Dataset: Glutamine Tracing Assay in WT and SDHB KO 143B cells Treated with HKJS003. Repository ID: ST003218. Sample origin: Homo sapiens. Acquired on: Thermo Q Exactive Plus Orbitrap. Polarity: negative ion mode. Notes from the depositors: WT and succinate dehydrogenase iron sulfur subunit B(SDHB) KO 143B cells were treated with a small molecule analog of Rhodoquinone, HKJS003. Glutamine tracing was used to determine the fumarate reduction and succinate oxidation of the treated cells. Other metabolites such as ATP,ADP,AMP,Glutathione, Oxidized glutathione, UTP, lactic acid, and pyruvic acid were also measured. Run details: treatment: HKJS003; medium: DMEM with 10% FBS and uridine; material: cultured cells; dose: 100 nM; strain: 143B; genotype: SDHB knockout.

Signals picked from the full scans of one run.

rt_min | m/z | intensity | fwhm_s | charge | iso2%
1.86 | 819.520 | 1.6e6 | 7 | 1 | 30
1.86 | 865.504 | 5.9e5 | 9 | 1 | -
1.89 | 773.535 | 1.2e6 | 9 | 1 | 26
1.89 | 747.519 | 1.0e6 | 10 | 1 | 26
1.89 | 745.504 | 5.2e5 | 9 | - | -
1.89 | 465.305 | 5.6e5 | 7 | 1 | -
1.91 | 885.551 | 1.3e6 | 7 | 1 | 31
1.91 | 883.536 | 9.6e5 | 9 | 1 | -
1.92 | 473.283 | 3.2e6 | 9 | 1 | 5
1.92 | 293.178 | 1.0e6 | 18 | 1 | 5
1.94 | 353.200 | 7.1e5 | 8 | 1 | -
1.94 | 265.148 | 5.0e6 | 7 | 1 | 4
1.94 | 309.174 | 1.3e6 | 7 | 1 | -
1.96 | 106.040 | 4.0e6 | 12 | - | -
1.96 | 107.035 | 1.5e6 | 13 | - | -
1.96 | 83.024 | 1.3e6 | 12 | - | -
1.96 | 132.056 | 7.5e5 | 24 | - | -
1.96 | 298.157 | 6.5e5 | 11 | - | -
1.99 | 255.233 | 2.0e7 | 11 | 1 | 2
1.99 | 281.249 | 6.6e6 | 10 | 1 | 5
1.99 | 269.249 | 1.6e6 | 9 | 1 | -
1.99 | 279.233 | 1.4e6 | 9 | 1 | -
1.99 | 267.233 | 1.4e6 | 9 | 1 | -
2.01 | 248.080 | 1.3e6 | 10 | 1 | -
2.01 | 868.572 | 4.9e5 | 13 | 1 | -
2.01 | 253.217 | 7.1e6 | 9 | 1 | 2
2.03 | 241.217 | 2.6e6 | 9 | 1 | 1
2.03 | 239.201 | 8.4e5 | 9 | 1 | -
2.03 | 844.572 | 5.3e5 | 19 | 1 | -
2.04 | 227.201 | 3.4e6 | 10 | 1 | 1
2.06 | 792.541 | 1.4e6 | 19 | 1 | 20
2.06 | 818.557 | 1.2e6 | 16 | 1 | -
2.06 | 846.588 | 1.2e6 | 29 | - | -
2.06 | 225.186 | 1.0e6 | 9 | 1 | -
2.06 | 374.245 | 1.2e6 | 8 | 1 | 3
2.08 | 199.170 | 1.3e6 | 10 | 1 | -
2.08 | 213.186 | 7.7e5 | 10 | 1 | -
2.10 | 820.572 | 1.6e6 | 33 | 1 | 22
2.10 | 847.591 | 5.9e5 | 29 | 1 | -
2.18 | 599.321 | 4.9e5 | 9 | 1 | 11
